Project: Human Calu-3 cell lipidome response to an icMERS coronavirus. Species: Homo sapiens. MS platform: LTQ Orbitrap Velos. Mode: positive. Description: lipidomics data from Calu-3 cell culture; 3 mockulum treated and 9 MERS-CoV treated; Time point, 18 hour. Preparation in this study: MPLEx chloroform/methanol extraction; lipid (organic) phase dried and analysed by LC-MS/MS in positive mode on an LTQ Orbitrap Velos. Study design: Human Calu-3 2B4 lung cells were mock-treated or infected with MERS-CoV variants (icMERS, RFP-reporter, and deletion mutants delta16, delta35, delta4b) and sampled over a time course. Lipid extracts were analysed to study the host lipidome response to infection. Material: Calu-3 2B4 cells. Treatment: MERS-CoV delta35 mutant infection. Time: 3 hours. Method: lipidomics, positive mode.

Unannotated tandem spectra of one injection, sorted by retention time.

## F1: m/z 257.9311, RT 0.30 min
240.1233 999
241.1187 894
216.9942 566
215.1016 420
183.0527 409
201.1264 350
122.9431 335
161.1006 334
213.9377 325
200.2137 322
216.1598 312
155.1205 301
185.0515 300
85.9652 293

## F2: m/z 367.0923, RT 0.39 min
309.0147 999
349.2160 407
339.9491 324
307.1131 98
164.8670 86
350.1240 73
311.2502 70
331.3213 69
231.1001 66
303.2095 63
322.3073 62
283.0152 60
305.1822 59
184.7804 56

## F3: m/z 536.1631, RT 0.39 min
281.0503 999
299.0615 433
415.0342 386
149.0447 373
341.0152 139
147.0655 138
221.0839 134
344.9758 92
326.9641 84
223.0651 67
402.0990 43
364.9470 39
441.3970 38

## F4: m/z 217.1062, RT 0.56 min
172.9994 999
154.9445 823
199.1239 723
175.9993 520
158.0264 210
157.0367 172
111.0219 172
193.9752 88
159.0586 72
161.1248 57
54.9808 49
200.1037 45
99.0984 41
133.0798 40

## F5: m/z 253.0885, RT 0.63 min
235.2333 999
211.1571 272
193.0581 155
197.2159 130
195.0936 108
138.1302 102
147.0143 101
207.2244 97
143.0020 73
236.1716 62
151.1007 62
174.9942 56
97.0334 49
171.2016 47

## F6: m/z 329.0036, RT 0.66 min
252.9692 999
250.9279 319
311.3082 157
174.9757 149
269.0560 71
209.1021 65
244.9854 61
312.2868 52
284.2202 51
184.0392 46
254.2424 46
138.8602 44
255.1656 41
267.2101 40

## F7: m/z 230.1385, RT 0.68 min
212.2628 999
170.0896 560
195.1748 544
172.9678 481
142.1767 326
189.0002 267
186.9463 200
152.9972 188
108.9835 179
213.0479 174
157.9030 150
107.8440 138
182.0880 126
185.9452 114

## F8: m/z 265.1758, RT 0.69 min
247.2696 999
206.1592 985
207.0500 226
163.1351 118
177.0724 111
219.2263 95
155.1742 85
149.1642 81
109.1127 79
205.1490 76
201.2482 75
248.2124 75
220.2520 74
193.2100 73

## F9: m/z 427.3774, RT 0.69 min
269.1789 999
287.1792 323
128.9920 222
409.1296 171
185.0581 116
315.2549 115
410.0798 55
329.0179 53
344.9020 46
110.9596 46
368.1098 42
251.0766 42
365.0105 41
342.9562 39

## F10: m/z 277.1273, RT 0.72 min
259.0739 999
203.0872 318
241.2268 228
260.0857 206
205.1790 200
135.1508 176
232.7975 173
161.0831 170
216.9625 136
167.0673 134
236.9012 125
236.0719 111
229.9219 100
218.0610 99

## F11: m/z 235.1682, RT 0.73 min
217.2039 999
175.1468 387
193.1195 358
151.0886 268
135.1284 255
189.1721 233
133.0413 196
128.9597 193
218.0874 175
199.2170 143
179.0733 141
118.9966 103
120.9380 97
176.1392 91

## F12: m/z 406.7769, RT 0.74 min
389.0387 999
363.0528 673
388.1871 332
346.9503 246
320.9242 233
343.8117 229
362.2007 228
324.1105 195
365.6583 186
346.1420 172
304.0567 154
325.0514 145
349.0875 121
368.9820 106

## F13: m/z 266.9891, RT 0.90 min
249.1594 999
175.2106 250
231.2562 171
169.1011 165
203.0889 149
207.0779 145
211.0952 143
225.0424 142
248.2228 124
123.0027 102
151.0653 102
127.0615 94
184.8961 92
226.0364 87

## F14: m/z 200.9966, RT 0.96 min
160.0720 999
183.0937 166
114.0915 83
184.1174 57
177.9807 53
123.0407 40
114.9606 39
173.0207 33
141.0513 31
87.9904 30
181.0365 26
165.2065 25

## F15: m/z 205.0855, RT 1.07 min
163.9783 999
187.0779 276
187.9856 207
149.1754 202
148.1021 158
97.0347 132
182.0036 118
145.0580 106
123.0911 72
121.0691 64
177.1150 52
146.9024 48
163.0546 43
181.0776 39

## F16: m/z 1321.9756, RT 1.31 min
1306.3088 999
1259.3845 413
1188.6064 382
1278.3124 232
1299.8666 138

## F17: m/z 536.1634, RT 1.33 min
281.0506 999
299.0610 483
415.0357 407
149.0444 353
147.0657 184
341.0161 145
344.9742 116
221.0844 103
359.0260 79
223.0634 72
128.9541 49
164.1321 42
154.1562 38
175.0339 37

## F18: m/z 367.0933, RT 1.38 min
309.0628 999
340.0503 535
348.7300 239
323.1865 112
324.1000 95
285.0792 72
321.3249 65
340.9444 61
282.0691 52
233.1582 52
223.1504 50
81.0795 49
255.0453 45
227.1918 45

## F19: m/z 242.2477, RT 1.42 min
225.1298 999
224.1616 574
197.9487 460
207.0647 281
182.0581 181
200.1389 149
145.0159 145
155.0488 125
59.9925 121
113.1027 116
195.0145 110
200.9956 100
196.0363 96
218.8651 88

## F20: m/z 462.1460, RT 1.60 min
445.1139 999
443.7736 156
402.0520 102
418.0014 68
418.9526 58
453.3273 42
420.2676 39
290.6978 38
427.3008 38
420.9306 36
202.1406 30
321.1877 29
398.9461 29
377.0461 24

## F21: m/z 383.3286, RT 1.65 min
365.1223 999
323.0637 494
247.2457 338
253.2316 221
338.8710 203
341.9883 175
327.2056 175
298.9405 167
173.0793 158
337.6685 134
340.8315 118
320.2793 118
252.0742 116
205.0083 115

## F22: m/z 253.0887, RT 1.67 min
235.2261 999
194.9687 283
211.0732 256
193.1171 234
174.9406 170
217.2435 149
207.1252 148
196.0484 139
197.1131 138
176.8091 112
209.1074 85
138.0887 77
236.2589 74
109.1451 74

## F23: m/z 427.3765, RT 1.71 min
269.1510 999
409.0346 210
315.1516 204
287.3232 163
128.8892 148
185.1210 114
297.2744 85
111.0293 70
345.0287 67
410.1617 51
313.2134 39
367.9691 35
239.1454 33
307.0247 31

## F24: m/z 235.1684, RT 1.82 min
217.2259 999
207.0677 192
175.1043 179
177.1389 169
189.0515 162
193.1620 150
119.1017 128
128.9110 127
164.0837 102
191.9010 97
123.1178 95
191.1075 82
194.0435 79
106.9859 69

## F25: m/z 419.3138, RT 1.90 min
401.1273 999
275.2186 690
402.0230 534
359.0630 434
126.9802 370
293.2580 348
396.8817 255
374.8537 195
392.9900 186
343.0311 184
360.1741 177
377.0169 176
391.0601 165
357.9528 164

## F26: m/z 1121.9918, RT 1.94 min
1078.8535 999
1038.0903 647
1040.9307 618
1103.9103 409

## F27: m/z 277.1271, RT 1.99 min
259.1124 999
203.1822 968
219.0551 493
260.1058 241
231.2369 175
149.0644 160
207.0295 150
163.1956 145
121.1187 143
179.2104 143
111.0745 129
249.1256 126
189.2406 116
205.0782 110

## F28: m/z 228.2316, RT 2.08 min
211.1415 999
210.1372 940
193.2230 482
128.1111 395
192.2273 362
182.1060 351
170.1017 305
165.0339 265
88.1189 230
200.1138 195
165.9961 133
135.1190 103
183.1243 99
100.0448 75

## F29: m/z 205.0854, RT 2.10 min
163.9006 999
163.1128 191
149.0249 118
188.0932 109
147.0076 85
87.0313 79
187.1338 78
182.0177 52
177.1510 36
130.9944 33

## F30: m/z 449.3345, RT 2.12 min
431.1635 999
404.9623 599
432.0728 454
433.0530 429
419.4473 321
364.9554 271
391.2939 238
389.8481 185
128.8800 176
389.0976 175
167.0424 172
366.9490 167
351.2148 158
291.0060 147

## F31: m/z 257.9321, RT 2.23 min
217.0801 999
241.0269 724
197.9569 441
240.1132 362
239.1855 273
215.0052 256
104.0505 202
183.2369 188
212.0841 166
205.2616 153
113.1462 141
225.9522 136
172.0702 130
125.1624 119

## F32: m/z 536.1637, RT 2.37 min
281.0508 999
299.0612 539
415.0360 429
149.0447 366
147.0656 167
341.0168 123
326.9654 111
221.0838 110
223.0636 81
239.0961 68
359.0275 65
131.8216 47
480.9568 46
373.0312 45

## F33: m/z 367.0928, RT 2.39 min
309.0578 999
349.3449 361
340.1649 229
304.0300 109
307.1525 101
325.9610 77
279.3283 61
227.1604 58
205.2474 42
197.1877 40
351.1431 38
212.1755 37
323.0060 33
237.2343 32

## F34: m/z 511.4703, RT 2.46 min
311.2680 999
329.3729 540
393.4078 159
494.0746 144
492.9933 141
450.0450 135
468.0135 110
111.0518 87
494.8774 87
425.9982 86
503.6674 79
466.9540 69
476.0007 65
431.6734 62

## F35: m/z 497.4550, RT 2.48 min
479.1569 999
480.0206 427
399.0739 407
477.9483 405
413.0411 401
297.2542 371
311.2858 354
452.9695 301
437.1723 290
329.4023 276
227.2726 251
128.9771 248
349.2133 244
364.1186 240

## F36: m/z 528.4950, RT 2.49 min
511.1405 999
469.2037 638
510.1110 553
446.9616 385
484.9757 351
448.9386 330
468.0751 274
512.1686 228
445.0186 217
443.7303 212
491.2542 208
492.0887 197
441.3255 196
470.9847 195

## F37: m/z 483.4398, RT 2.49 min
465.0473 999
423.0685 803
466.1630 748
424.4669 671
438.9407 553
420.7186 358
474.3705 280
436.0429 241
297.2460 231
398.4350 226
380.8875 193
342.9994 181
425.2974 180
442.0615 174

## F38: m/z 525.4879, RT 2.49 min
507.7499 999
483.0549 698
464.9927 589
421.7440 432
506.9081 419
462.8280 409
325.2659 404
508.6644 363
479.0955 284
466.1969 280
481.9349 267
311.2737 266
328.7858 265
307.0526 233

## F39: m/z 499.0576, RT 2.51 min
481.5884 999
480.7592 765
438.8845 531
401.0893 451
366.1572 352
419.0531 291
454.8319 273
451.3311 271
455.7905 232
440.3772 219
416.7801 168
435.0607 160
311.3551 151
437.0474 149

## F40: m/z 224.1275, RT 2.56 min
206.1758 999
165.1095 377
207.2144 189
151.9520 170
168.1218 107
120.0940 95
183.0722 93
188.0791 91
179.0948 73
200.8962 70
154.0685 68
126.0847 67
121.0482 51
90.0143 38

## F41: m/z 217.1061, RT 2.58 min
173.0173 999
199.1558 957
155.0579 926
175.8858 647
110.9495 181
157.9281 145
157.0469 129
128.9529 60
189.1201 44
174.9766 30
161.2098 30
69.0774 21

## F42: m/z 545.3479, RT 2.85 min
527.4610 999
536.7371 327
528.3138 267
510.3962 80
501.2647 70
487.4046 69
500.2770 56
522.9393 49
313.1602 41
494.1155 40
395.3659 38
489.0988 37
499.4082 37
439.3914 36

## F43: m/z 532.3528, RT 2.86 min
375.1717 999
431.2339 263
319.1091 143
487.2970 36

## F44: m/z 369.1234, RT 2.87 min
162.0383 999
160.0425 508
219.0588 461
337.1024 281
161.0462 271
217.0638 167
222.0372 164
218.0674 155
208.0968 95
116.0704 93
336.1088 86
176.0703 82
221.0455 75
203.0813 71

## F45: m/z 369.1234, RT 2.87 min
161.9502 999
159.9768 347
160.9635 248
337.1104 247
208.0099 181
233.9795 69
210.0187 54
209.0331 45
115.9143 38
336.1360 36
351.1373 31

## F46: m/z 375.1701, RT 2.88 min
319.1090 999
375.1719 598
263.0467 450

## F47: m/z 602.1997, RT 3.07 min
585.4454 999
268.1221 922
567.4420 663
584.6218 420
407.2698 308
408.3871 154
590.6075 126
215.1192 98
308.1762 67
135.9510 66
594.1910 61
593.4467 57
420.2543 54
575.7954 47

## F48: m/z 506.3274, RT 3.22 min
377.1775 999
376.1751 706
433.2400 247
140.0682 199
128.9537 118
321.1150 116
320.1129 101
375.1662 97
432.2384 75
148.0038 62
229.0732 60
332.2157 59
221.1675 52
175.7907 44

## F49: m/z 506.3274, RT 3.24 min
489.3068 999
488.4774 113
424.0519 35

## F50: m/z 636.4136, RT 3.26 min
619.5262 999
554.1473 360
472.2554 158
488.1699 120
618.7100 66
473.1970 65
555.1883 62
576.4802 39
324.1615 33
553.4514 25
595.8666 24
569.5002 20

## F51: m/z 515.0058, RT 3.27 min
186.9952 999
268.9984 528
104.9921 326

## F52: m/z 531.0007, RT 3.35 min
487.0990 999
473.0285 963
513.5334 210
449.0673 97
457.5453 85
522.2868 69
367.1293 66
492.9997 64
512.4642 61
471.2352 59
391.3648 58
517.1750 55
508.4363 54
427.2990 53

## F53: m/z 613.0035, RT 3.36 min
531.3723 999
357.0926 422
581.6471 417
595.6160 359
358.1281 266
568.9860 262
356.1481 241
554.8705 184
596.2419 159
355.0688 158
474.1933 157
594.7745 151
552.4349 147
553.2720 141

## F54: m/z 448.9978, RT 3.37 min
393.0858 999
337.0233 559
128.9532 212
260.9922 91
310.8775 61
164.9198 40
306.8510 38
169.1916 33
219.9551 33
122.8999 30
445.2764 28

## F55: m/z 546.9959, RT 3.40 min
503.3253 999
501.0029 972
529.3572 933
394.0462 756
528.2312 728
464.9971 666
489.1524 613
393.0878 565
470.7181 519
487.2663 511
538.8843 425
466.2284 385
494.4572 379
435.2124 347

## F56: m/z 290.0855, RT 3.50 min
273.2523 999
158.9564 978
245.9234 131
233.0414 98
192.1452 98
243.2005 76
175.0048 63
169.0981 58
185.0826 58
107.9708 56
206.9607 55
142.9327 52
130.8423 51
171.1137 49

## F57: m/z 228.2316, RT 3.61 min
210.1703 999
211.1905 855
170.1314 335
130.0534 189
122.0782 167
196.1281 160
212.0952 136
182.1263 123
193.1742 116
168.1773 106
169.0424 80
185.8651 78
116.0973 64
198.1197 40

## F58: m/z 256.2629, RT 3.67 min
239.0941 999
238.1746 853
196.1337 603
174.1597 340
211.1774 221
141.1011 211
210.1012 107
116.1469 99
140.0571 96
137.0061 81
223.1721 72
224.1301 72
155.1715 70
221.2551 57

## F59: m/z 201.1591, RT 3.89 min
74.0501 999
138.0643 691
156.0869 404
183.0955 276
171.0340 276
168.0203 271
184.1099 199
173.1490 142
123.0261 130
102.0394 123
58.0786 94
145.0896 81
153.1320 60
160.0371 39

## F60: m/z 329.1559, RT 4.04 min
255.1017 999
197.0178 456
136.9590 273
182.9725 265
312.2165 211
311.1530 192
195.0323 179
181.0470 172
252.9667 160
122.9779 134
269.1764 104
239.0903 91
251.0031 76
211.0501 49
